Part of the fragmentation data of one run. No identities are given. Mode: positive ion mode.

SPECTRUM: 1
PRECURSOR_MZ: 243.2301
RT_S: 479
MZ,Rel. Int.
94.932,104
103.041,168
103.076,848
115.074,416
177.163,336
184.134,448
208.109,544
209.181,440
215.201,999
227.132,655
233.210,776

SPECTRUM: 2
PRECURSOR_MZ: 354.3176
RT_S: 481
MZ,Rel. Int.
86.048,55
97.098,74
99.061,161
121.071,46
126.093,64
132.090,65
137.098,65
143.110,49
147.086,68
177.134,53
217.035,43
253.282,57
293.240,43
302.286,63
307.265,178
308.260,54
313.290,92
314.299,145
315.295,41
318.323,47
331.302,999
332.304,176
335.273,54
335.304,67
340.305,51
349.318,107
350.318,73
354.318,874

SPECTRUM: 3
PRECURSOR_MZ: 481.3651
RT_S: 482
MZ,Rel. Int.
81.028,14
96.095,14
117.093,12
123.118,17
133.086,21
135.046,20
135.099,11
144.101,17
173.128,13
221.139,19
239.148,20
239.177,12
256.226,11
257.097,11
287.191,12
348.283,12
349.265,20
365.314,11
367.349,14
368.162,11
419.366,21
463.267,12
463.395,164
464.388,22
478.352,11
479.268,37
479.348,73
481.361,999

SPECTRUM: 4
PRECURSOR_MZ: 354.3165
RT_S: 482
MZ,Rel. Int.
89.047,86
97.101,117
113.080,107
135.083,131
141.012,140
147.078,115
165.125,90
165.155,181
167.113,90
168.152,117
169.126,109
179.139,115
203.148,129
203.183,119
232.177,127
307.264,298
308.264,90
313.293,371
320.314,76
324.326,101
331.302,999
332.304,302
338.363,90
339.324,109
349.326,86
351.955,82
352.218,160
354.316,782

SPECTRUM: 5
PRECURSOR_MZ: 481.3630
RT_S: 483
MZ,Rel. Int.
93.071,28
115.075,21
115.112,22
117.095,32
155.075,26
172.109,21
173.157,30
175.144,35
185.135,22
192.111,22
195.209,25
207.135,26
231.195,24
233.175,26
242.100,22
269.130,23
273.258,26
281.272,25
287.149,21
369.225,20
389.271,24
425.346,21
427.292,21
430.287,20
463.352,21
463.404,45
479.359,134
481.365,999

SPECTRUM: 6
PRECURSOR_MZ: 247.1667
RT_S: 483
MZ,Rel. Int.
124.086,999
125.093,272
206.140,310

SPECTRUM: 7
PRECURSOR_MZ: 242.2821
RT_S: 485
MZ,Rel. Int.
130.006,90
242.283,999

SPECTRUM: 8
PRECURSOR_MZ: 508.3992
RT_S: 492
MZ,Rel. Int.
93.070,599
95.051,638
95.093,492
97.043,400
163.070,576
173.158,623
177.115,799
178.122,392
183.064,638
207.145,607
218.195,346
221.184,584
235.168,492
243.160,930
283.262,400
284.257,392
311.262,515
311.290,361
329.272,568
339.300,453
365.316,369
367.311,400
379.268,392
415.348,376
494.451,430
505.344,568
506.348,999
506.393,753

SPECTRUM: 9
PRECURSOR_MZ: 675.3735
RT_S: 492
MZ,Rel. Int.
115.072,24
117.091,53
131.073,27
169.084,24
175.133,87
176.131,37
202.060,29
209.088,31
217.185,27
233.175,69
251.131,25
264.089,23
279.157,49
291.217,35
377.221,24
407.290,27
423.336,28
425.313,25
507.368,23
555.417,140
556.425,51
571.402,27
595.410,29
638.483,26
672.439,35
673.433,61
673.476,93
675.372,999

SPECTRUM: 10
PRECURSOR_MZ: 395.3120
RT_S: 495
MZ,Rel. Int.
111.112,62
137.062,68
159.112,65
191.104,76
198.083,51
207.167,47
242.187,63
251.233,56
283.155,42
289.297,29
303.174,64
322.199,58
325.209,37
393.229,102
395.314,999

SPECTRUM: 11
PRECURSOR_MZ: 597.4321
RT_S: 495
MZ,Rel. Int.
95.082,72
116.078,74
117.090,75
125.085,57
133.085,224
135.116,77
166.096,58
167.104,71
177.112,208
185.058,82
211.167,65
223.171,84
232.131,64
233.163,62
306.167,70
333.180,71
334.185,65
376.215,64
377.213,72
397.293,60
438.246,65
441.326,61
469.244,57
532.417,81
594.460,57
595.418,106
595.916,155
597.433,999

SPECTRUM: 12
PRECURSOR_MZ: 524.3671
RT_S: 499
MZ,Rel. Int.
89.062,129
115.111,294
125.093,124
147.097,109
151.094,114
155.011,139
173.155,407
193.082,109
199.049,118
211.202,291
239.086,118
243.177,148
249.207,165
280.267,141
284.248,109
291.159,139
311.257,197
331.196,109
349.192,174
505.417,133
506.359,152
508.462,163
508.493,146
513.861,114
521.293,122
522.374,199
522.595,139
524.373,999

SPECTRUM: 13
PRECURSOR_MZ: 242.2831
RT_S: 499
MZ,Rel. Int.
99.043,93
125.099,117
143.106,89
183.142,155
223.209,97
242.287,999

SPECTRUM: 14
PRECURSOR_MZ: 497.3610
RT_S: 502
MZ,Rel. Int.
95.089,91
108.086,114
119.084,167
123.117,103
176.120,111
183.100,109
193.123,99
203.123,86
227.211,87
230.181,86
233.153,100
244.192,83
255.238,79
281.249,141
282.281,117
295.233,89
349.177,94
373.266,80
377.297,86
399.285,110
413.296,74
439.323,324
440.322,80
477.399,100
494.555,154
495.248,89
495.343,550
497.366,999

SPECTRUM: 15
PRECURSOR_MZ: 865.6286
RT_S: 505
MZ,Rel. Int.
227.155,14
263.124,16
283.260,13
307.266,17
312.061,11
318.182,13
385.347,15
393.288,14
410.802,12
413.259,15
419.312,12
461.361,16
469.292,53
470.293,34
471.290,19
472.291,27
473.351,19
473.397,15
475.325,13
477.357,30
478.349,17
479.370,14
489.260,13
495.300,15
861.679,16
862.656,14
863.627,18
865.618,999

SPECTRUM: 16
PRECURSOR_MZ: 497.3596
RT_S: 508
MZ,Rel. Int.
95.087,46
195.099,167
297.223,94
298.213,41
355.257,132
495.298,999
497.358,897

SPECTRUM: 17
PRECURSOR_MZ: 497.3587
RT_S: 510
MZ,Rel. Int.
159.119,34
165.085,35
165.164,43
175.104,33
182.085,36
189.158,42
195.094,53
221.192,37
244.225,43
249.144,96
254.245,33
295.237,33
297.213,45
313.250,37
339.236,98
353.271,34
355.257,162
356.263,35
373.265,67
399.280,77
427.312,46
435.334,37
480.453,32
493.388,36
495.301,115
495.346,49
495.574,65
497.360,999

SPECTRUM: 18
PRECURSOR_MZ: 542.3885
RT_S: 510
MZ,Rel. Int.
81.031,147
99.084,55
101.098,203
115.075,122
115.112,763
117.091,260
173.153,999
174.158,94
175.133,223
185.132,148
214.156,159
231.193,286
232.197,178
233.173,204
234.185,63
243.173,56
251.189,66
289.240,50
312.224,53
313.200,51
347.279,66
369.261,94
371.241,153
427.310,59
429.279,84
485.342,110
487.319,104
542.394,84

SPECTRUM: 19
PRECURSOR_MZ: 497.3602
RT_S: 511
MZ,Rel. Int.
79.057,73
93.069,53
99.047,92
110.104,61
115.075,53
145.103,53
148.116,60
157.096,53
166.089,54
183.139,72
195.102,71
257.200,60
295.251,64
325.232,65
338.261,91
345.234,55
355.268,161
371.251,62
400.287,71
439.302,71
441.328,60
465.346,64
480.459,55
494.563,102
495.312,170
495.347,122
495.570,62
497.364,999

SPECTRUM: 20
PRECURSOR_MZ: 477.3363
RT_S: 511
MZ,Rel. Int.
121.102,82
127.109,80
135.112,84
178.088,70
181.123,61
187.146,61
193.121,67
195.129,49
209.084,62
211.104,53
233.119,55
233.191,51
236.165,102
236.238,50
237.181,51
239.144,45
278.183,57
301.284,50
325.306,54
353.279,48
398.327,56
431.314,58
444.418,85
462.429,52
474.367,77
475.325,114
475.380,105
477.336,999

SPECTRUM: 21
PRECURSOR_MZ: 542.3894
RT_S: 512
MZ,Rel. Int.
81.030,251
101.095,72
115.110,584
117.091,805
173.152,999
174.154,198
175.129,186
189.154,63
214.146,69
231.196,330
233.172,272
234.174,96
249.204,74
251.192,91
255.158,92
289.236,150
311.220,120
314.210,79
347.276,114
367.274,114
371.240,79
388.267,78
429.252,74
429.282,105
446.325,62
485.353,80
487.320,62
539.409,66

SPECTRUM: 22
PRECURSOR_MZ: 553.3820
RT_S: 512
MZ,Rel. Int.
97.101,54
115.114,185
117.090,60
133.080,70
173.128,54
174.095,59
181.095,57
191.176,59
214.153,65
233.182,110
234.171,56
243.172,83
247.168,52
249.217,67
272.196,67
299.165,59
301.710,88
338.157,57
354.305,56
531.001,60
534.479,84
535.473,65
550.442,54
550.624,100
551.404,74
551.458,89
551.642,60
553.386,999

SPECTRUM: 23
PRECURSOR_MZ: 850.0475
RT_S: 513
MZ,Rel. Int.
223.129,46
245.945,50
253.073,48
277.147,82
299.920,112
312.235,46
319.211,49
319.933,52
343.152,52
351.205,52
359.940,58
391.939,45
460.978,63
464.915,75
503.925,45
533.381,50
543.960,54
565.008,64
611.367,46
635.987,107
655.977,113
676.007,61
808.001,999
809.001,248
847.136,56
847.495,64
847.565,75
850.052,425

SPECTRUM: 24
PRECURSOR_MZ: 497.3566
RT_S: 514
MZ,Rel. Int.
176.112,58
180.104,56
181.121,69
181.148,67
195.097,65
211.118,75
225.042,77
229.192,65
249.143,164
251.206,76
263.154,78
281.246,55
295.205,66
327.219,61
339.229,58
340.222,78
355.259,142
357.263,54
391.284,72
396.324,59
479.375,88
480.430,220
481.760,84
494.559,136
495.308,188
495.353,112
495.474,76
497.356,999

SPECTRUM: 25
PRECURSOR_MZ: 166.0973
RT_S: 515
MZ,Rel. Int.
124.832,999

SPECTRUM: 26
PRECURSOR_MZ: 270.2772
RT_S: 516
MZ,Rel. Int.
111.082,279
135.118,181
157.101,123
195.080,221
225.135,147
270.275,999

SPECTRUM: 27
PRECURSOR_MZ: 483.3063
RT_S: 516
MZ,Rel. Int.
107.086,163
121.103,196
127.118,244
142.944,248
161.094,252
176.112,274
185.127,229
191.136,170
197.154,240
217.145,196
219.177,259
229.196,263
230.095,296
250.184,207
252.241,229
283.117,259
285.229,163
292.235,181
314.265,274
323.155,203
409.216,203
421.362,178
425.391,218
431.383,170
435.370,189
467.404,196
480.386,192
481.359,999

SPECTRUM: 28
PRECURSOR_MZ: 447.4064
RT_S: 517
MZ,Rel. Int.
89.058,495
106.072,651
117.092,458
121.101,568
134.076,605
137.131,843
149.132,999
165.163,495
173.080,605
179.102,458
191.180,541
195.122,779
196.137,550
199.238,339
205.158,421
246.230,348
250.256,568
293.170,367
361.242,476
377.287,440
400.265,531
410.374,531
429.421,706
430.099,541
430.386,531
445.251,651
445.327,751
445.386,595

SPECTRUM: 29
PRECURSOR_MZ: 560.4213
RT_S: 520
MZ,Rel. Int.
99.079,46
115.075,125
115.111,578
116.114,41
117.091,999
118.095,79
157.124,46
173.153,895
174.156,92
175.133,618
176.135,76
231.193,106
233.174,614
234.178,90
251.184,51
291.215,200
292.214,66
347.241,41
349.255,49
407.302,74
465.342,64

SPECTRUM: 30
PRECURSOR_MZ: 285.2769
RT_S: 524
MZ,Rel. Int.
109.105,296
111.079,233
201.185,233
221.160,275
227.135,300
240.227,80
257.219,233
257.245,999
268.262,212

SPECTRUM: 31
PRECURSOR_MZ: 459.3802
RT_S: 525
MZ,Rel. Int.
93.074,480
97.101,454
109.100,668
123.118,396
135.123,622
137.096,603
137.131,493
141.091,454
161.128,402
173.143,441
175.149,389
203.129,428
215.140,454
218.187,383
231.209,467
235.202,532
237.182,415
246.138,434
271.147,441
279.233,389
299.254,421
303.263,434
355.297,480
423.360,648
440.382,512
441.330,415
441.366,999
457.363,486

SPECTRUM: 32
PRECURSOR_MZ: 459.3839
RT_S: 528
MZ,Rel. Int.
80.060,200
93.068,160
109.098,406
110.108,210
119.083,183
123.118,239
143.105,193
151.112,164
161.134,183
163.106,177
173.130,403
187.151,170
191.178,180
231.209,275
233.222,393
233.255,177
259.231,187
269.223,279
292.069,190
297.252,167
327.271,223
357.292,164
379.345,334
421.344,197
423.357,187
442.399,164
457.277,256
459.377,999

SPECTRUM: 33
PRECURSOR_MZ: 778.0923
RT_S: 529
MZ,Rel. Int.
87.046,65
97.099,63
99.079,69
117.091,136
148.083,81
158.123,71
159.138,109
175.135,109
176.131,66
177.138,68
203.147,81
233.174,92
236.956,75
245.934,75
271.186,69
273.195,74
293.198,78
327.988,70
412.950,71
447.277,91
449.963,65
561.973,79
693.995,999
694.982,247
736.055,331
737.050,208
760.572,64
778.081,593

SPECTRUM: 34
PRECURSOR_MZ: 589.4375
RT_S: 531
MZ,Rel. Int.
101.097,86
115.075,109
115.112,742
116.117,57
117.091,999
118.095,52
173.153,768
174.155,79
175.132,665
176.135,64
231.194,89
233.175,510
234.175,53
291.216,213
349.258,96
407.296,49

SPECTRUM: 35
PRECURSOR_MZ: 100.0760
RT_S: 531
MZ,Rel. Int.
99.742,174
100.075,999
100.353,111

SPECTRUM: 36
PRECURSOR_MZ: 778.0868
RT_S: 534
MZ,Rel. Int.
88.048,113
99.079,80
113.063,125
141.171,86
147.120,102
183.098,80
193.141,93
221.139,93
233.173,143
233.981,84
237.186,136
243.943,113
265.025,115
317.938,166
383.233,93
429.957,99
432.345,97
440.331,105
449.974,157
470.000,137
477.294,107
512.408,84
561.967,173
693.987,999
694.987,132
736.037,246
737.054,126
778.089,527

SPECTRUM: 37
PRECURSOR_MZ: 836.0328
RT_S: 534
MZ,Rel. Int.
83.083,149
87.042,99
152.114,115
173.153,124
175.135,99
176.131,122
189.073,162
211.145,101
231.202,95
233.184,216
241.228,88
251.142,99
277.258,94
309.221,92
310.282,105
349.259,139
476.301,138
505.384,103
546.950,109
563.971,176
583.954,107
663.537,122
675.994,111
716.497,118
807.999,323
832.588,94
833.586,88
836.034,999

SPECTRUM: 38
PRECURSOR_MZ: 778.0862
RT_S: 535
MZ,Rel. Int.
157.125,72
171.137,71
175.132,67
199.098,81
226.916,63
227.158,64
228.920,79
234.969,93
245.940,100
256.954,63
283.265,105
291.216,79
321.200,67
337.952,75
341.224,67
348.959,81
371.233,76
449.958,85
497.346,70
505.455,64
541.977,79
561.961,98
634.979,65
693.990,999
694.986,88
736.024,278
737.036,73
775.614,110

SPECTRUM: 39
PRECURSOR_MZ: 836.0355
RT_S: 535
MZ,Rel. Int.
95.084,120
117.092,156
143.107,194
157.110,132
175.130,259
226.993,123
243.099,109
247.932,120
250.913,114
284.265,123
293.249,145
319.930,185
346.307,112
351.264,118
377.245,116
399.232,105
431.945,210
445.294,114
451.955,185
485.316,125
531.354,116
635.985,105
656.971,223
693.986,107
699.475,120
807.993,410
812.961,109
836.040,999

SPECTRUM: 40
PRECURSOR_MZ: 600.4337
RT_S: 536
MZ,Rel. Int.
81.031,134
115.077,85
115.111,446
117.091,443
124.086,178
141.130,46
173.154,999
175.135,173
176.135,87
187.156,51
189.108,70
231.197,283
233.175,227
269.717,50
273.173,86
278.188,54
289.235,120
291.217,109
301.719,70
349.018,48
349.255,137
371.251,97
427.301,144
429.274,52
483.338,49
501.326,47
543.374,67
597.460,48

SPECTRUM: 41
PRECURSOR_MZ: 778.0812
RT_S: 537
MZ,Rel. Int.
151.072,53
171.137,80
176.137,125
204.975,51
214.161,64
225.930,74
233.172,110
235.948,68
236.961,72
243.943,59
246.920,88
249.187,57
265.021,75
291.229,74
297.277,58
303.194,69
452.933,57
467.972,83
541.971,71
561.975,68
579.999,51
584.014,56
693.995,999
695.004,59
736.040,167
775.523,51
775.604,94
778.086,308

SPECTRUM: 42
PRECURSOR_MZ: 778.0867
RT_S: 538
MZ,Rel. Int.
87.045,293
100.081,99
101.100,106
117.093,236
163.144,116
173.116,93
209.905,114
221.127,117
295.263,90
296.225,111
337.963,168
429.946,99
449.937,132
460.156,117
469.337,111
469.972,98
470.947,108
474.936,91
506.420,122
541.963,266
561.970,293
562.992,109
583.014,134
693.994,999
694.982,217
736.035,318
737.030,158
778.081,409

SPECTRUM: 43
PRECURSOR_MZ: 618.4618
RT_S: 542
MZ,Rel. Int.
99.081,65
101.095,105
115.075,143
115.112,813
117.091,999
118.094,54
173.153,966
174.156,138
175.132,934
176.136,60
231.195,153
233.173,555
234.179,74
291.216,255
292.219,42
349.256,128
407.300,81
465.340,46

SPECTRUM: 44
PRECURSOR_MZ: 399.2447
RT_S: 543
MZ,Rel. Int.
115.075,236
124.088,236
129.056,412
133.084,244
169.050,196
199.070,699
201.079,204
203.947,272
209.124,356
232.173,132
258.243,288
277.146,76
281.225,344
297.230,336
299.159,999
300.163,424
307.189,132
325.197,176
353.328,176
381.305,104
382.405,236
383.314,92

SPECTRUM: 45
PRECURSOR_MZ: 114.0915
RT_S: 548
MZ,Rel. Int.
87.062,105
114.093,999

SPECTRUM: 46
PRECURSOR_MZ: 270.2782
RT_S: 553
MZ,Rel. Int.
102.096,187
147.120,130
165.087,227
211.126,144
251.165,112
268.277,144
270.275,999

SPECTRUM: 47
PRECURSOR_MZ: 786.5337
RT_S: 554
MZ,Rel. Int.
113.061,53
117.093,130
123.090,88
124.088,999
125.087,145
159.134,41
233.173,45
307.121,52
327.081,93
383.134,77
439.203,189
492.979,46
495.264,164
496.272,69
551.332,169
552.347,45
607.388,220
608.398,104
654.479,46
663.456,698
664.461,212
786.537,99

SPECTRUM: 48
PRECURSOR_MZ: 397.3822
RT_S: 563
MZ,Rel. Int.
111.114,214
117.068,201
123.117,347
124.121,296
139.074,193
145.097,240
147.120,266
149.134,180
189.164,159
199.075,283
201.156,313
214.244,120
215.184,266
217.189,210
228.260,171
243.211,150
257.213,154
279.206,129
299.153,236
299.173,300
301.291,214
335.177,283
379.337,279
395.371,176
397.382,999

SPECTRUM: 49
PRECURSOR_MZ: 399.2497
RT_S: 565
MZ,Rel. Int.
124.118,208
165.096,236
195.130,107
199.104,83
209.113,153
225.092,205
231.129,251
243.223,184
257.227,233
297.153,129
299.160,484
300.170,104
317.191,116
322.164,144
372.240,95
396.416,67
397.184,67
397.383,999
399.246,736

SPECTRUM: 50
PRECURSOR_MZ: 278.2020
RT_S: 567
MZ,Rel. Int.
166.087,141
167.092,141
205.096,138
222.149,138
230.970,204
233.128,78
257.954,60
259.172,244
278.203,999

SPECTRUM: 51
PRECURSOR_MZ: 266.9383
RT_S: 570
MZ,Rel. Int.
157.883,226
185.863,140
192.915,181
202.896,999
209.113,204
210.217,124
213.049,158
220.906,441
238.911,803
239.917,140
240.921,260
243.916,366
243.970,68
261.106,294
261.933,290
265.112,113
265.178,113

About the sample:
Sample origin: Homo sapiens
Mass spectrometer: maXis
Preparation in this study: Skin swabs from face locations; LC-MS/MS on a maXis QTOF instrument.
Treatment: Colgate facial cleanser
Material: facial skin swab
Time: day 14, 4 hours after use
Study: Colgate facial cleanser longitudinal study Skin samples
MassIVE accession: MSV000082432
